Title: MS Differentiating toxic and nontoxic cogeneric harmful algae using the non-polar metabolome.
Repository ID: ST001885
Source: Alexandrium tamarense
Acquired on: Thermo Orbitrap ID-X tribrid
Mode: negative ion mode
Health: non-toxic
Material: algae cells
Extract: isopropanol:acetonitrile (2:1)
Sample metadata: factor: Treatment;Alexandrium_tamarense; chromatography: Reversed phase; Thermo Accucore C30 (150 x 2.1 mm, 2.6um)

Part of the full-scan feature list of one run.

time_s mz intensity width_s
207 170.833 8.4e4 4
208 868.595 4.9e5 4
208 834.474 4.8e5 7
208 851.564 4.0e5 4
208 763.465 1.8e5 7
208 1632.004 1.5e5 3
208 173.435 3.1e5 3
208 1553.956 2.9e5 6
208 793.475 2.0e5 4
208 807.538 1.7e5 6
208 1580.007 1.6e5 3
208 1385.001 1.5e5 2
208 714.489 1.2e5 3
208 1016.532 1.2e5 6
208 1537.050 1.2e5 5
208 1157.719 1.2e5 6
209 759.490 2.9e5 5
209 809.490 2.8e5 5
209 718.498 1.8e5 8
209 713.485 1.5e5 5
209 760.481 1.5e5 5
209 191.498 1.3e5 4
209 765.732 9.5e4 5
209 640.461 9.2e4 4
209 1850.814 8.5e4 6
209 1602.058 1.6e5 5
209 777.248 1.4e5 4
209 753.982 1.2e5 5
209 600.466 1.2e5 4
209 772.559 1.0e5 4
210 173.436 1.7e5 3
210 889.615 1.2e5 3
210 791.419 1.0e5 3
210 1566.966 1.0e5 6
210 764.470 1.0e5 5
210 730.475 2.8e5 6
210 814.484 2.7e5 6
210 812.485 1.7e5 5
210 793.495 1.1e5 10
210 765.228 1.0e5 3
210 1015.529 1.0e5 8
210 854.600 9.4e4 4
211 865.408 3.7e5 6
211 771.546 3.0e5 6
211 724.573 1.7e5 4
211 1632.069 1.6e5 4
211 1555.963 9.5e4 5
211 1366.975 3.9e5 3
211 1027.566 2.5e5 3
211 999.498 2.0e5 4
211 225.008 1.8e5 6
211 1600.040 1.8e5 4
211 705.471 1.3e5 4
211 1541.014 1.3e5 3
211 763.501 1.2e5 2
211 774.516 1.0e5 3
211 1557.992 1.0e5 3
211 1237.778 8.5e4 6
212 195.811 3.3e5 2
212 1551.065 1.7e5 3
212 387.026 9.9e4 8
212 547.022 8.2e4 6
213 794.506 4.9e5 3
213 957.580 4.7e5 4
213 717.495 3.7e5 8
213 877.580 2.1e5 4
213 933.539 1.4e5 3
213 1466.973 8.7e4 18
213 666.495 2.5e5 3
213 467.423 1.2e5 3
213 437.023 1.1e5 19
213 625.422 1.0e5 6
214 1495.060 1.4e5 3
214 1691.201 8.5e4 2
214 1981.266 1.0e5 3
214 1651.118 9.0e4 4
215 1634.192 4.9e5 4
215 972.604 4.5e5 6
215 839.532 4.4e5 6
215 894.588 3.2e5 5
215 793.504 3.1e5 8
215 320.998 8.4e4 4
215 951.235 3.0e5 4
215 933.580 1.6e5 4
215 842.562 1.4e5 6
215 332.998 8.2e4 17
216 764.545 1.1e5 4
216 1504.151 8.9e4 3
216 805.558 2.7e5 5
216 1725.198 1.5e5 4
216 1499.087 1.0e5 3
217 743.487 3.7e5 4
217 1629.128 1.9e5 3
217 1741.138 1.4e5 3
217 739.500 1.3e5 7
217 930.631 1.3e5 4
218 731.487 3.7e5 5
218 905.544 1.9e5 5
218 985.505 1.3e5 2
218 971.554 9.9e4 7
218 499.431 9.9e4 3
218 804.584 2.4e5 4
218 1590.093 1.6e5 4
218 1494.024 8.9e4 3
219 864.546 3.4e5 7
219 759.482 3.2e5 5
219 949.506 2.5e5 6
219 910.536 2.2e5 5
219 697.449 1.9e5 7
219 538.349 1.7e5 3
219 1748.107 1.4e5 3
219 1633.078 1.4e5 4
219 1606.032 1.3e5 3
219 1521.073 1.2e5 4
219 786.501 9.4e4 3
219 883.488 2.5e5 4
219 660.461 1.5e5 6
219 902.586 1.0e5 4
219 226.995 8.3e4 12
220 801.516 2.0e5 4
220 1617.140 1.8e5 4
220 1265.983 1.3e5 19
220 789.529 1.2e5 3
220 743.511 1.2e5 5
220 1732.168 1.1e5 2
220 664.514 9.6e4 3
220 1017.577 4.9e5 4
220 933.567 4.6e5 6
220 1259.701 2.7e5 5
220 999.498 2.6e5 6
220 786.529 2.5e5 5
220 662.500 2.1e5 4
220 433.263 1.4e5 4
220 423.007 1.3e5 12
220 696.542 1.2e5 4
220 679.458 1.2e5 3
220 826.533 1.0e5 3
220 431.016 8.5e4 11
221 723.465 4.5e5 4
221 821.554 2.1e5 4
221 633.429 2.0e5 4
221 722.469 1.2e5 3
221 467.422 1.2e5 5
221 419.032 1.0e5 13
221 700.493 9.8e4 3
221 618.473 9.6e4 4
221 1001.555 9.0e4 4
221 867.530 3.9e5 4
221 1045.576 3.4e5 3
221 701.500 3.1e5 15
221 345.104 2.5e5 8
221 455.422 2.2e5 4
221 897.642 1.9e5 4
221 647.453 1.4e5 4
221 862.567 1.1e5 4
221 1025.587 1.1e5 6
221 635.426 8.8e4 4
221 657.452 8.4e4 3
222 823.569 4.3e5 7
222 293.176 3.6e5 6
222 983.595 3.5e5 4
222 795.527 2.7e5 3
222 159.975 2.1e5 6
222 958.611 1.9e5 5
222 720.448 1.7e5 5
222 913.498 1.7e5 3
222 1093.303 1.5e5 3
222 1029.509 1.2e5 7
222 735.465 1.1e5 3
222 993.596 1.1e5 8
222 439.416 1.0e5 7
222 231.932 9.7e4 8
222 1218.746 8.9e4 2
222 513.465 8.7e4 8
222 949.534 8.4e4 7
222 621.521 8.3e4 3
223 1361.919 5.4e5 4
223 664.516 2.6e5 4
223 986.576 1.5e5 5
223 806.498 1.4e5 6
223 1389.911 8.5e4 3
223 881.602 3.2e5 7
223 686.477 2.5e5 5
223 863.601 2.4e5 5
223 845.542 1.8e5 3
223 259.002 1.2e5 9
223 969.508 9.3e4 4
223 727.516 9.0e4 11
223 811.497 8.8e4 8
223 947.583 8.6e4 6
223 608.246 8.6e4 2
224 815.453 3.6e5 4
224 695.526 1.7e5 4
224 565.360 1.0e5 3
224 814.456 1.0e5 4
224 327.233 8.3e4 21
224 817.514 4.6e5 6
224 1027.566 2.3e5 4
224 824.573 2.3e5 7
224 341.004 1.6e5 14
224 788.532 1.6e5 6
224 323.013 1.2e5 13
224 968.684 1.2e5 7
224 1125.658 1.1e5 3
224 1307.639 1.0e5 3
224 505.011 9.8e4 17
224 204.989 9.5e4 9
224 479.091 9.1e4 10
224 244.986 8.9e4 9
224 781.502 8.5e4 4
225 842.579 2.8e5 6
225 861.499 2.2e5 4
225 1161.636 2.1e5 4
225 537.018 1.1e5 12
225 902.637 1.0e5 7
225 273.017 9.7e4 9
225 837.585 9.4e4 4
225 341.145 8.6e4 9
225 887.514 5.3e5 3
225 1071.633 3.4e5 4
225 1043.561 2.3e5 4
225 933.539 2.3e5 4
225 882.610 2.1e5 4
225 933.504 1.3e5 3
225 715.500 1.2e5 3
225 808.558 1.1e5 5
225 174.956 1.0e5 3
225 688.516 1.0e5 3
225 405.071 9.7e4 8
226 906.632 3.2e5 4
226 789.516 2.8e5 4
226 748.498 2.6e5 3
226 635.453 2.4e5 4
226 809.498 1.5e5 3
226 634.505 1.3e5 3
226 250.995 8.9e4 13
226 905.544 3.3e5 4
226 698.469 2.7e5 2
226 655.458 2.7e5 2
226 816.519 2.2e5 4
226 727.500 2.1e5 4
226 767.452 1.7e5 2
226 911.482 1.6e5 3
226 765.516 1.5e5 3
226 1165.638 1.4e5 2
226 606.474 1.3e5 2
226 291.008 1.2e5 12
226 815.532 1.1e5 4
227 647.433 1.0e5 2
227 241.011 9.6e4 4
227 832.595 8.7e4 3
228 1455.057 1.3e5 2
228 705.489 2.6e5 4
228 1897.245 1.4e5 6
229 784.572 2.3e5 3
229 784.559 2.2e5 3
229 1712.181 8.2e4 8
230 173.435 1.6e5 26
230 739.516 9.4e4 6
231 837.652 1.3e5 7
231 851.624 1.2e5 7
231 785.559 1.1e5 4
231 1679.193 2.2e5 4
231 1544.161 1.0e5 4
231 1468.092 8.9e4 3
232 784.574 3.1e5 4
232 785.567 9.5e4 8
233 846.529 3.3e5 4
233 742.503 1.1e5 6
233 1547.106 8.8e4 4
234 1607.172 4.9e5 5
234 958.574 8.4e4 9
234 158.975 1.2e5 2
235 669.450 3.7e5 13
235 972.627 3.2e5 4
235 748.484 1.2e5 3
235 705.474 4.8e5 3
235 983.503 4.7e5 5
235 749.480 3.5e5 4
235 745.511 2.0e5 4
235 1552.069 1.6e5 3
235 875.561 8.9e4 4
236 1615.129 4.9e5 3
236 585.328 3.6e5 5
236 837.585 2.3e5 4
236 819.451 9.9e4 4
236 783.527 8.7e4 4
236 811.475 2.6e5 3
236 1624.115 1.7e5 3
236 1487.982 1.5e5 4
236 843.412 1.4e5 3
236 631.334 1.3e5 5
236 1477.012 9.7e4 3
236 862.627 8.8e4 3
237 158.975 3.7e5 3
237 1043.561 3.7e5 3
237 1123.664 1.5e5 5
237 674.476 1.3e5 6
237 1074.593 1.2e5 4
237 586.484 1.0e5 6
238 929.525 3.8e5 3
238 1780.145 3.0e5 3
238 878.528 2.5e5 3
238 975.515 2.1e5 3
238 871.558 2.1e5 5
238 1433.002 1.8e5 3
238 793.514 1.4e5 4
238 800.569 1.3e5 4
238 1459.019 1.2e5 2
238 1403.026 9.9e4 2
238 1013.514 9.9e4 5
238 887.533 9.6e4 4
238 797.534 9.2e4 5
238 863.531 1.8e5 6
239 772.514 3.9e5 5
239 996.657 3.4e5 5
239 1654.054 1.7e5 4
239 765.483 1.1e5 8
240 1567.092 2.8e5 3
240 597.452 2.5e5 4
240 884.852 1.5e5 3
240 1756.052 1.2e5 3
240 951.507 1.1e5 4
240 864.546 9.1e4 4
240 750.553 8.6e4 4
240 1077.599 8.4e4 4
240 262.995 8.2e4 9
240 981.487 3.1e5 4
240 712.492 1.7e5 4
240 786.529 1.6e5 4
240 231.932 1.6e5 6
240 717.495 1.4e5 3
240 909.579 1.3e5 3
240 883.848 1.2e5 4
240 918.547 9.9e4 7
241 486.428 1.7e5 4
241 914.598 8.4e4 5
241 715.500 8.2e4 5
241 911.482 4.4e5 4
241 784.574 3.8e5 4
241 1409.959 3.2e5 3
241 949.570 2.9e5 3
241 648.453 2.4e5 3
241 699.465 2.1e5 6
241 912.582 1.6e5 9
241 850.569 1.4e5 4
241 1638.129 1.3e5 4
241 687.557 9.7e4 4
242 969.524 3.6e5 4
242 917.544 2.0e5 4
242 700.492 1.6e5 4
242 761.498 1.4e5 4
242 971.554 1.4e5 5
242 710.558 1.0e5 4
242 733.501 9.4e4 6
242 655.458 9.1e4 6
242 1080.933 3.9e5 4
242 1025.253 3.3e5 3
242 719.466 1.8e5 11
242 885.504 1.1e5 4
242 1548.119 1.1e5 2
242 1621.186 9.9e4 4
242 725.482 8.7e4 10
242 717.437 8.6e4 4
243 839.514 2.3e5 4
243 537.426 1.9e5 6
243 1041.545 1.5e5 11
243 547.022 8.7e4 11
244 1644.188 3.1e5 4
244 1712.188 2.0e5 3
244 743.522 1.5e5 8
244 1479.091 2.0e5 3
244 1003.583 2.0e5 6
244 1221.783 1.9e5 3
244 561.419 1.1e5 5
244 1547.090 1.0e5 4
244 745.482 9.6e4 10
244 720.469 8.7e4 14
245 815.496 9.7e4 4
245 387.026 9.1e4 27
245 549.527 1.6e5 6
245 724.480 1.6e5 6
245 1616.111 1.2e5 3
245 550.530 1.1e5 3
245 957.565 1.1e5 6
245 796.595 1.0e5 4
245 332.998 9.1e4 27
246 701.500 2.5e5 5
246 675.465 1.6e5 3
246 1042.548 1.6e5 9
246 649.484 1.2e5 3
246 173.436 1.2e5 4
246 440.998 9.3e4 16
246 1074.593 8.8e4 4
246 882.559 1.3e5 4
247 861.502 4.1e5 4
247 721.461 2.4e5 3
247 1009.591 2.2e5 4
247 750.496 1.9e5 4
247 241.011 1.0e5 30
